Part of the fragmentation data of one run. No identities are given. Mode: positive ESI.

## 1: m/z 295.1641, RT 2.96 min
[121.0342,113] [139.1070,23] [153.0896,21] [259.1447,29] [277.1528,999] [278.1560,199] [295.1641,860]

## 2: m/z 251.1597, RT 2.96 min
[107.0802,54] [121.0231,40] [127.0755,37] [143.0883,45] [148.0341,33] [153.0747,38] [157.0938,47] [158.0578,40] [164.1368,34] [170.0749,34] [174.1189,35] [178.0544,33] [180.0017,38] [189.1176,40] [200.1091,40] [203.8770,50] [209.0872,37] [215.1299,37] [233.1212,35] [233.1523,44] [235.1426,38] [251.1596,999]

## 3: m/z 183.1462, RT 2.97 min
[79.0500,21] [85.0619,46] [93.0639,20] [109.0525,21] [123.1120,26] [137.0911,45] [142.0186,26] [156.1348,999] [157.1368,58] [159.0611,26] [160.0695,23] [161.0923,22] [165.0910,30] [183.1452,513]

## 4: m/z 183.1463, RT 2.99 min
[85.0594,30] [100.0651,23] [111.0738,57] [123.0780,61] [135.1138,23] [137.0882,24] [143.0030,24] [143.0958,26] [147.0783,43] [147.1143,29] [150.0565,33] [156.1339,999] [157.1390,80] [158.1342,24] [159.0614,24] [159.9682,46] [160.0698,27] [161.0936,47] [165.1277,34] [167.1237,24] [172.0689,25] [183.1444,449]

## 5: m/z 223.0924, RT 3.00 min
[89.0559,29] [95.0806,32] [133.0837,29] [160.0720,34] [163.0714,32] [163.1117,65] [166.0879,50] [180.0487,39] [183.1414,40] [196.0771,42] [199.0559,43] [199.0847,37] [201.0564,42] [203.0268,30] [204.1086,36] [205.1168,57] [207.0366,31] [207.1361,90] [210.0954,43] [213.0965,38] [221.0893,33] [223.0922,999]

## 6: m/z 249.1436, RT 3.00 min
[85.0479,32] [115.0774,44] [119.0809,30] [123.0767,40] [125.0627,58] [131.0833,74] [163.0485,62] [167.0616,59] [173.1233,46] [177.0857,31] [178.0573,40] [186.0710,49] [187.0647,32] [190.0831,30] [201.0702,64] [202.0984,37] [217.0876,40] [236.0887,35] [236.1219,44] [239.1091,35] [245.1031,40] [249.1451,999]

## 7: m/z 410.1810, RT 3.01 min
[85.0595,41] [125.0976,49] [177.1065,67] [183.0391,41] [197.1127,48] [202.0840,35] [223.0968,38] [226.0771,53] [237.0400,37] [268.0816,61] [280.0627,34] [285.1485,35] [294.0833,34] [325.1373,34] [375.0921,34] [375.2249,35] [375.2559,37] [391.2036,67] [393.1990,35] [407.2047,36] [408.2092,172] [410.1790,999]

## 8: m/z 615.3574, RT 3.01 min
[89.0523,508] [133.0818,999] [144.0703,549] [166.0853,375] [167.0665,762] [177.1082,572] [188.1001,687] [209.0809,560] [210.1131,572] [254.1446,560] [277.1057,612] [283.1559,433] [305.1365,757] [305.1756,335] [335.1797,676] [385.1334,473] [558.8800,427] [577.3606,352] [612.3369,519] [613.2353,659] [613.3625,889] [615.3549,445]

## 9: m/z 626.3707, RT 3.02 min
[87.0385,22] [89.0535,87] [133.0818,78] [177.1073,72] [178.1137,24] [179.0771,25] [221.1363,54] [243.1502,30] [277.1019,37] [309.1739,25] [367.2085,30] [455.9881,25] [540.0091,43] [541.0094,40] [622.0184,60] [623.0312,999] [623.3018,35] [623.3412,53] [623.8718,28] [624.0350,258] [624.3172,36] [624.3847,30]

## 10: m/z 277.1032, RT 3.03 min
[105.0272,27] [125.0441,17] [138.0407,19] [172.0235,18] [180.1314,19] [184.0761,19] [185.0780,21] [190.1151,21] [195.0363,18] [197.1300,21] [203.1042,25] [207.0758,20] [219.1034,21] [225.1141,18] [227.0916,20] [232.0929,32] [242.0932,18] [261.1057,25] [261.1551,31] [261.1749,34] [268.1304,22] [277.1029,999]

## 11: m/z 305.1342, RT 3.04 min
[107.0787,22] [133.0991,47] [134.1030,21] [143.0284,30] [145.0989,33] [163.0649,30] [163.1096,55] [166.0938,30] [175.0770,22] [177.1215,21] [185.0877,30] [206.0785,30] [217.0820,24] [238.1727,23] [246.0741,29] [267.1956,32] [268.1938,22] [287.1918,21] [289.1454,23] [289.1770,39] [303.1195,60] [305.1342,999]

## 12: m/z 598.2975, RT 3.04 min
[137.0533,64] [149.0523,77] [167.0648,151] [181.0813,126] [184.0689,999] [219.1033,64] [281.1722,104] [283.1534,99] [289.1374,73] [337.1041,232] [339.1135,86] [349.1786,107] [353.1885,77] [389.2369,64] [399.1497,88] [411.1559,71] [415.2372,80] [416.1426,83] [595.2582,129] [595.3408,699] [596.3443,246] [598.2972,963]

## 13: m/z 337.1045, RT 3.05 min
[143.1018,16] [165.0873,15] [168.0981,15] [179.1031,13] [193.0837,15] [198.1009,12] [214.1048,14] [241.0741,20] [250.0984,12] [259.0814,12] [277.1016,14] [277.1484,11] [297.0501,11] [300.1159,11] [318.1802,15] [320.1090,11] [320.1650,11] [321.1636,13] [329.1436,11] [335.1536,39] [335.1819,190] [337.1042,999]

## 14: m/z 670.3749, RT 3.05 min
[89.0530,162] [133.0798,510] [155.0985,301] [177.1100,382] [181.0460,152] [221.1150,145] [273.1493,209] [301.1322,145] [325.1870,186] [337.1055,270] [353.1529,149] [365.1301,169] [367.1918,182] [369.2160,206] [372.1705,165] [441.2541,196] [505.2641,149] [667.3661,348] [667.8879,162] [668.3323,176] [668.3969,165] [670.3719,999]

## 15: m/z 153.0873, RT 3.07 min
[107.0870,60] [109.0587,103] [110.9684,68] [113.9601,42] [119.0869,47] [125.0512,60] [125.0930,55] [127.1078,53] [128.9821,134] [133.0101,50] [135.1127,95] [136.0697,45] [151.0719,108] [153.0883,999]

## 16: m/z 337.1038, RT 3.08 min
[105.0706,11] [123.0569,9] [149.0986,10] [195.1061,10] [204.0971,13] [211.0934,11] [220.0670,11] [223.0626,9] [229.0838,13] [237.1099,9] [249.1492,9] [257.1089,9] [267.1401,9] [273.1458,14] [289.1410,10] [301.1754,9] [319.1848,16] [320.1882,13] [321.1880,15] [335.1477,57] [335.1830,199] [337.1042,999]

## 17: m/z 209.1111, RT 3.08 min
[83.0410,62] [93.0636,51] [99.0360,169] [105.0287,382] [106.0378,58] [109.0610,79] [113.0547,55] [127.0725,122] [130.0451,58] [133.0946,164] [137.0320,68] [147.0387,68] [149.0557,999] [151.1072,207] [151.1319,96] [153.0879,90] [165.0496,53] [166.9986,75] [173.1296,111] [191.1420,77] [194.0613,58] [209.1110,365]

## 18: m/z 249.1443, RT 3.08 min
[83.0327,25] [107.0440,34] [131.0816,30] [146.0379,34] [147.0439,25] [158.9897,55] [160.0550,38] [172.0764,46] [175.1141,40] [176.1806,24] [184.0850,25] [185.1314,33] [204.0858,63] [205.1596,28] [213.1256,25] [215.1135,25] [218.1175,24] [225.1020,24] [231.1386,49] [239.1286,28] [245.1179,28] [249.1446,999]

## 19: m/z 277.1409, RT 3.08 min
[91.0476,45] [133.0980,67] [142.0560,44] [143.1012,49] [157.0972,44] [158.0430,50] [165.1286,62] [174.0754,55] [174.9577,47] [177.0081,49] [188.0839,52] [189.0901,50] [192.1095,50] [201.1210,47] [218.1104,76] [221.1163,55] [235.0863,67] [259.1579,87] [261.0499,52] [263.0865,61] [275.1994,71] [277.1377,999]

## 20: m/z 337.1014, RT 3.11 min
[107.0780,12] [121.0949,14] [123.0386,11] [127.0721,12] [129.0588,9] [155.1058,14] [181.0489,9] [203.0630,9] [211.0919,9] [233.1079,9] [241.1033,8] [242.1476,8] [251.0817,11] [266.1395,14] [269.1122,11] [274.0780,10] [293.1025,8] [300.0900,12] [317.0646,9] [335.1411,59] [335.1819,161] [337.1034,999]

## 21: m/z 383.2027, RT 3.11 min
[109.0931,105] [123.0345,416] [125.0899,97] [149.1257,97] [165.0883,122] [177.0895,137] [179.0691,99] [211.1262,97] [217.1192,93] [249.1160,139] [251.1257,120] [265.1374,168] [309.1645,118] [323.1471,124] [323.1846,126] [331.2020,103] [333.2027,116] [349.2372,93] [365.1953,128] [381.1789,536] [381.2237,799] [383.2029,999]

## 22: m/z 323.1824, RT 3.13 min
[99.0413,20] [125.0908,21] [151.0697,26] [157.0793,21] [185.1193,22] [191.1032,22] [207.0989,60] [209.1138,27] [223.0503,22] [226.1140,22] [247.1659,24] [249.1441,108] [257.1438,26] [265.1423,30] [273.1182,20] [273.1776,20] [277.1332,22] [305.1794,21] [306.1747,23] [321.1328,44] [321.1678,98] [323.1819,999]

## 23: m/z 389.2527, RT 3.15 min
[79.0855,30] [121.0612,41] [127.0684,31] [151.0737,39] [183.0947,30] [193.0802,36] [211.1759,34] [223.0222,30] [235.0840,31] [237.0999,36] [245.1039,30] [274.1498,30] [289.1863,33] [293.0060,30] [295.0922,28] [329.1219,35] [352.1251,27] [369.1323,78] [387.1688,38] [387.1950,34] [387.2452,44] [389.2500,999]

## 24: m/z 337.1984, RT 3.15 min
[83.0453,14] [99.0377,19] [147.1172,17] [159.1191,17] [165.0887,18] [177.0497,26] [204.7956,19] [234.1839,20] [248.0839,16] [251.1256,16] [259.1650,17] [271.1841,16] [286.1831,15] [291.1963,18] [292.0813,15] [301.2174,17] [317.1825,23] [327.1358,15] [335.1502,114] [335.1854,217] [335.2193,54] [337.1982,999]

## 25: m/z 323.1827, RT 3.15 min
[84.0436,46] [91.0513,36] [99.0376,37] [123.0348,45] [123.0779,55] [135.0760,42] [159.1270,36] [163.0720,49] [181.1328,39] [215.0684,43] [222.0829,38] [229.1077,38] [235.1268,43] [251.0842,42] [265.0894,43] [277.1401,36] [305.1781,83] [306.2160,67] [321.1093,43] [321.1344,57] [321.1636,100] [323.1819,999]

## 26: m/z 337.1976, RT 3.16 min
[97.0599,19] [147.1110,14] [149.0477,13] [165.1220,14] [174.0603,15] [179.0954,16] [195.0618,20] [199.1501,18] [203.1020,17] [205.1180,19] [209.1469,16] [211.0822,13] [238.1175,21] [251.1150,15] [262.1930,20] [265.1430,18] [288.1928,13] [319.1899,25] [320.1872,15] [335.1790,282] [335.2214,56] [337.1987,999]

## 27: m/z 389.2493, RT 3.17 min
[109.0608,28] [137.0933,36] [147.0773,49] [169.0865,47] [180.0745,32] [235.0862,32] [275.1212,38] [277.1407,29] [281.1764,27] [285.0941,31] [288.0743,29] [313.2058,27] [333.1689,64] [335.2615,28] [353.1845,44] [370.1937,31] [371.1667,46] [371.2767,33] [387.1459,43] [387.1793,60] [387.2721,33] [389.2499,999]

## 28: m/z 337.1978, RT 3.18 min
[85.0591,19] [119.0781,32] [125.0866,19] [172.0683,33] [173.1117,20] [177.0505,22] [194.0795,26] [195.0592,19] [208.0605,21] [219.1360,30] [227.0955,30] [249.1635,27] [261.1477,23] [275.1541,21] [276.2049,19] [291.1206,23] [292.1875,22] [293.1720,20] [335.0591,34] [335.1443,43] [335.1796,245] [337.1980,999]

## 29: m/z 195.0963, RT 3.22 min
[83.0403,72] [89.0541,43] [119.1013,61] [123.0722,61] [133.0965,72] [135.0293,77] [135.0704,85] [135.1118,64] [155.9995,43] [164.0780,83] [169.1571,51] [173.0772,43] [176.0638,72] [177.1274,171] [179.0938,51] [186.0701,56] [195.0958,999]

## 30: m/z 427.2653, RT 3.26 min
[123.0750,65] [151.0692,65] [159.0582,55] [159.0782,67] [183.1001,117] [185.0754,49] [195.1009,62] [213.1113,62] [221.1221,67] [225.1075,55] [251.1556,53] [283.0639,54] [325.1407,53] [329.2087,104] [351.2217,100] [391.2061,104] [391.2445,128] [407.1935,53] [409.2582,66] [425.2144,341] [425.2568,223] [427.2650,999]

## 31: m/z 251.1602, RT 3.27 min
[79.0446,35] [95.0801,57] [99.0361,30] [123.0651,30] [127.1046,34] [155.1010,60] [165.0155,35] [166.0541,48] [180.0642,31] [183.0727,38] [192.1358,45] [193.0711,35] [207.1485,39] [208.8774,31] [220.1142,34] [229.0153,53] [231.1082,35] [232.0652,36] [233.1074,31] [239.0973,31] [241.1078,36] [251.1610,999]

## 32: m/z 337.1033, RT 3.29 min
[119.0839,8] [121.0589,12] [163.1470,12] [176.1094,13] [196.1034,8] [208.0605,8] [211.0542,10] [217.1192,18] [236.0620,9] [249.0747,9] [256.1213,14] [259.0990,10] [261.1078,10] [261.1421,12] [293.1746,12] [297.1600,10] [308.0979,9] [319.1490,12] [319.2019,14] [335.1223,12] [335.1807,375] [337.1042,999]

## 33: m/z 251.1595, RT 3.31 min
[123.0747,18] [125.0187,18] [127.1150,26] [151.1069,18] [164.0719,30] [175.0272,16] [175.0776,26] [179.0831,30] [193.0909,17] [193.1197,26] [194.1207,16] [195.0267,21] [207.1079,27] [208.0464,19] [215.0184,19] [217.1562,25] [227.0641,27] [233.1490,66] [235.1743,16] [238.0923,46] [247.1006,36] [251.1599,999]

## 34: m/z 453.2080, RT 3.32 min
[123.0387,25] [123.0749,26] [139.0709,26] [183.1010,25] [187.0982,25] [209.0792,57] [225.1051,43] [235.0937,33] [251.1183,33] [335.1838,235] [336.1889,69] [377.1984,27] [378.1965,33] [393.2198,151] [394.2254,29] [433.2104,38] [433.2607,42] [435.2404,39] [450.2254,62] [451.1819,26] [451.2657,999] [453.2073,621]

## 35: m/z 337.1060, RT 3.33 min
[109.0583,16] [113.0200,11] [123.0425,12] [127.1146,10] [147.1170,23] [154.0516,14] [173.0465,10] [184.0704,10] [190.1060,11] [209.0439,10] [209.0818,17] [210.1196,12] [237.1199,11] [238.1148,10] [246.0794,10] [261.1107,10] [267.1719,14] [275.1140,16] [319.1478,16] [319.1996,14] [335.1801,274] [337.1042,999]

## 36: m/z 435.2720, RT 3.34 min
[97.0945,31] [123.0743,38] [143.1004,22] [165.0839,21] [187.1122,26] [213.1094,41] [225.0036,22] [227.1288,37] [231.1222,33] [247.1491,25] [249.1421,25] [267.1361,25] [319.1510,47] [375.1577,25] [377.1933,36] [401.2124,68] [402.2142,20] [417.2589,59] [419.1982,21] [433.2180,219] [433.2531,176] [435.2684,999]

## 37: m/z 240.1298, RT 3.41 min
[105.0280,230] [117.0864,106] [163.0720,999] [164.0756,71]

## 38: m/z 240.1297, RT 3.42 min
[105.0280,191] [117.0860,116] [123.0390,25] [163.0721,999] [164.0750,73]

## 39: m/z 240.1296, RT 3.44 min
[105.0282,270] [117.0863,102] [123.0393,24] [163.0718,999] [164.0758,79]

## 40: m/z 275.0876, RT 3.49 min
[120.0257,57] [147.1156,96] [152.1444,62] [157.0791,84] [159.1085,76] [179.0285,59] [186.0868,111] [192.0675,84] [196.0864,86] [214.1179,72] [217.1171,84] [218.7546,72] [220.0891,79] [233.0715,81] [243.1716,86] [251.0646,96] [254.1186,79] [258.1409,94] [259.8575,79] [272.0867,72] [273.1506,81] [275.0882,999]

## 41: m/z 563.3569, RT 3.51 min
[143.1030,83] [227.1240,73] [233.0783,85] [261.1079,100] [266.1411,73] [291.1310,73] [308.1643,75] [323.1839,126] [327.2070,110] [328.1425,82] [335.1743,133] [337.1039,146] [338.1020,127] [401.2305,90] [421.2306,93] [449.2502,76] [506.3094,83] [545.3428,75] [547.3558,82] [561.2891,299] [561.3416,586] [563.3555,999]

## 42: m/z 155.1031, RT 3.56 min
[81.0632,20] [95.0450,38] [95.0798,109] [109.0957,999] [110.0988,21] [119.0823,24] [137.0927,304] [155.1026,180]

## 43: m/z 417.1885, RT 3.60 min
[153.0915,32] [196.0831,30] [213.1168,49] [227.1290,36] [233.0773,45] [239.1245,36] [243.1604,32] [245.1344,97] [247.1231,43] [249.1081,29] [261.1068,87] [299.0714,37] [328.1581,36] [362.2362,38] [375.2157,29] [376.2220,41] [387.2017,32] [397.2484,42] [399.2167,46] [403.2787,35] [415.2029,52] [417.1891,999]

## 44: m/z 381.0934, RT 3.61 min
[99.0636,97] [107.0793,91] [127.1143,128] [151.0698,110] [171.0724,97] [182.1511,94] [189.1201,116] [193.1286,97] [204.0709,104] [211.1324,94] [220.0885,94] [227.2094,101] [233.0777,564] [236.1319,101] [240.1499,122] [264.1884,97] [271.1768,94] [348.1695,97] [365.2329,104] [379.2053,545] [379.2474,265] [381.0956,999]

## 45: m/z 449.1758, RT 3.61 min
[97.0947,22] [123.0345,26] [133.0603,81] [135.1136,27] [189.1064,45] [193.1171,36] [227.1255,101] [233.1134,26] [241.1421,68] [245.1359,62] [259.1534,60] [281.0966,23] [298.1270,30] [325.1735,24] [333.0942,28] [351.2108,49] [411.2321,45] [429.2456,167] [430.2488,107] [446.2798,29] [447.2334,244] [449.1782,999]

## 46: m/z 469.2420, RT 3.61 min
[99.0379,78] [130.0423,50] [165.0860,58] [173.1342,56] [181.0832,72] [208.1379,53] [227.1306,115] [227.1613,59] [233.0834,68] [257.1447,55] [259.1131,62] [261.1063,160] [261.1348,55] [263.2024,52] [283.1452,76] [292.2016,79] [305.1794,53] [350.1573,50] [466.2717,119] [467.1721,83] [467.2592,246] [469.2404,999]

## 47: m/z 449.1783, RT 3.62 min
[133.0656,29] [143.1053,20] [183.0997,28] [189.1076,25] [193.1160,20] [203.1235,27] [209.1573,19] [227.1254,38] [241.1441,35] [245.1355,59] [259.1534,30] [282.1451,26] [333.0911,60] [351.2157,32] [411.2453,39] [429.2487,80] [430.2427,28] [432.2379,20] [433.2635,21] [447.2351,159] [447.2785,65] [449.1783,999]

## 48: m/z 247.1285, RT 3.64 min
[91.0571,63] [127.0686,67] [144.1059,50] [145.0980,56] [149.0114,63] [161.0604,45] [161.1344,56] [165.0398,45] [166.0746,56] [177.0603,79] [181.0885,61] [182.1557,65] [183.1184,52] [190.0758,63] [191.1142,45] [193.0843,77] [195.0604,61] [225.1109,81] [231.1154,74] [236.1142,72] [245.1325,54] [247.1262,999]

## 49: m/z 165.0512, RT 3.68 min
[121.0243,250] [165.0519,999]

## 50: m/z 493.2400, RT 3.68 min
[127.1085,58] [143.1014,76] [163.1074,72] [191.0999,54] [223.1312,51] [233.0818,91] [249.1088,166] [249.1445,94] [253.1392,64] [267.1555,73] [290.1038,54] [305.1274,54] [332.1844,62] [395.2718,99] [397.2559,59] [411.2543,50] [462.2090,59] [472.2629,51] [473.2935,54] [490.2820,168] [491.2627,496] [493.2422,999]

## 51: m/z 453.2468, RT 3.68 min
[111.0719,46] [141.0898,53] [155.1050,54] [195.0980,81] [209.0941,52] [245.1471,50] [292.1942,54] [293.1640,55] [296.1545,60] [309.1631,53] [317.1669,56] [335.1835,54] [337.1881,46] [351.2093,50] [391.2408,52] [429.1842,50] [433.2566,73] [439.2336,75] [450.2514,69] [451.2263,236] [451.2677,537] [453.2457,999]

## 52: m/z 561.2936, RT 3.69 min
[143.1037,165] [213.1199,115] [227.1249,573] [233.0851,156] [251.1175,122] [261.1098,144] [275.1690,105] [293.1707,137] [321.1913,165] [322.1933,120] [353.0952,120] [363.2116,149] [373.1832,319] [374.1888,117] [379.2097,127] [397.2202,314] [405.1862,117] [407.2004,117] [415.2319,453] [543.2867,268] [558.3022,271] [559.3183,999]

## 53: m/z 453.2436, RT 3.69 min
[143.1045,81] [153.0879,79] [163.1572,71] [193.1220,97] [205.1117,69] [219.1679,85] [229.1348,79] [263.1009,73] [265.1401,159] [267.1284,83] [279.1485,105] [281.1424,77] [292.1671,75] [322.1826,87] [324.2297,67] [351.2140,133] [355.2385,79] [391.2060,71] [433.2710,81] [450.2514,89] [451.2634,999] [453.2447,995]

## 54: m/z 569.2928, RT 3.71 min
[165.0896,59] [207.0639,46] [209.1591,49] [231.1268,39] [245.1374,42] [251.1299,61] [293.1794,40] [347.1756,37] [351.1742,63] [381.1892,61] [387.2434,41] [423.2005,38] [451.2699,40] [535.3281,40] [553.3267,37] [566.2014,39] [566.2772,55] [566.3175,79] [566.3759,135] [567.3148,186] [567.3667,132] [569.2914,999]

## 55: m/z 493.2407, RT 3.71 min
[123.0382,24] [127.1064,19] [143.1011,19] [167.1038,26] [179.1009,17] [247.1276,19] [249.1524,19] [265.1419,17] [267.1501,17] [277.1348,24] [291.1947,20] [293.1798,17] [337.2327,21] [379.2432,17] [383.2776,19] [459.2700,21] [459.3119,21] [475.2956,25] [490.2425,27] [491.2620,92] [491.2983,111] [493.2402,999]

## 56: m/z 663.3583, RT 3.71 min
[227.1264,612] [250.1065,140] [323.1456,146] [337.1036,999] [347.1729,172] [347.2225,172] [349.1699,191] [349.2003,154] [353.1009,318] [411.2477,135] [415.2285,140] [429.2622,151] [430.2517,188] [458.2421,175] [475.2564,276] [599.3406,156] [627.3575,146] [628.3399,162] [645.3384,220] [661.3104,164] [661.3570,453] [661.3906,429]

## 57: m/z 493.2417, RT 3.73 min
[99.0440,36] [107.0440,29] [107.0812,39] [144.1045,47] [165.0513,36] [221.0723,36] [232.1440,34] [279.1235,54] [279.1544,32] [289.1759,47] [307.1857,51] [309.1667,44] [333.1672,55] [335.1485,50] [459.3026,36] [463.2183,29] [475.2659,30] [490.2535,59] [491.2337,92] [491.2659,264] [491.2944,303] [493.2415,999]

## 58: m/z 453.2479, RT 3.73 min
[105.0328,52] [123.1081,66] [155.1039,37] [165.0901,35] [193.0690,42] [209.1114,55] [227.1241,39] [234.1217,51] [235.1341,36] [275.1980,43] [301.2133,39] [309.1676,36] [315.1953,37] [359.1040,47] [376.1887,43] [421.2782,56] [433.2294,37] [433.2586,55] [435.1814,35] [450.2433,35] [451.2657,501] [453.2467,999]

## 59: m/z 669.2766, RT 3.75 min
[227.1298,37] [274.2705,41] [335.1842,45] [337.1003,124] [353.1011,39] [354.1075,40] [397.2207,31] [427.2058,36] [429.1967,35] [469.2437,56] [489.2141,44] [549.2183,73] [550.2348,48] [597.3130,42] [609.2440,203] [610.2567,77] [611.2623,37] [665.3828,30] [666.3521,91] [666.4344,65] [667.3448,120] [669.2717,999]

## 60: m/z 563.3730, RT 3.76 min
[125.0920,35] [149.0538,38] [179.0670,36] [207.0983,36] [249.1506,33] [261.1049,35] [321.1493,31] [325.1582,34] [335.1836,31] [337.1035,48] [345.1657,33] [365.1826,32] [373.1896,33] [374.2360,38] [387.1972,36] [421.2571,57] [447.2669,34] [560.2650,62] [560.3242,75] [561.2459,64] [561.3392,614] [563.3668,999]

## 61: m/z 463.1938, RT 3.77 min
[105.0285,24] [186.1356,26] [217.1113,22] [224.1573,21] [235.1315,34] [245.1061,22] [246.1800,26] [249.1469,24] [255.1204,28] [259.1465,31] [263.1240,26] [266.1517,22] [307.1367,34] [318.1538,26] [347.1188,44] [383.1320,21] [387.2372,24] [443.2554,42] [443.3117,40] [445.2650,26] [461.2520,141] [463.1931,999]

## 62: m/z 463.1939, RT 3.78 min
[85.0235,20] [149.0555,20] [149.0914,26] [189.1013,19] [191.0992,24] [233.0804,49] [249.1373,20] [251.1501,21] [267.0900,19] [277.1797,20] [280.2634,24] [281.2636,23] [291.1910,25] [297.1445,23] [347.0839,23] [442.3094,21] [460.2510,25] [460.3397,34] [461.2185,54] [461.2465,96] [461.2890,109] [463.1935,999]

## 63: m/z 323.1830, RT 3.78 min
[99.0357,194] [117.0675,99] [136.0769,118] [151.0768,95] [153.0856,102] [160.9859,99] [165.0864,352] [166.0889,128] [167.0585,102] [167.0991,102] [193.1210,115] [207.0562,105] [227.0601,177] [245.0619,145] [245.1090,99] [265.1456,95] [267.1465,171] [277.1754,99] [306.2365,115] [321.1663,339] [321.2006,115] [323.1827,999]

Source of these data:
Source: Homo sapiens
Acquired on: maXis
Material: skin
Clinical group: healthy
Title: DrugMetabolism
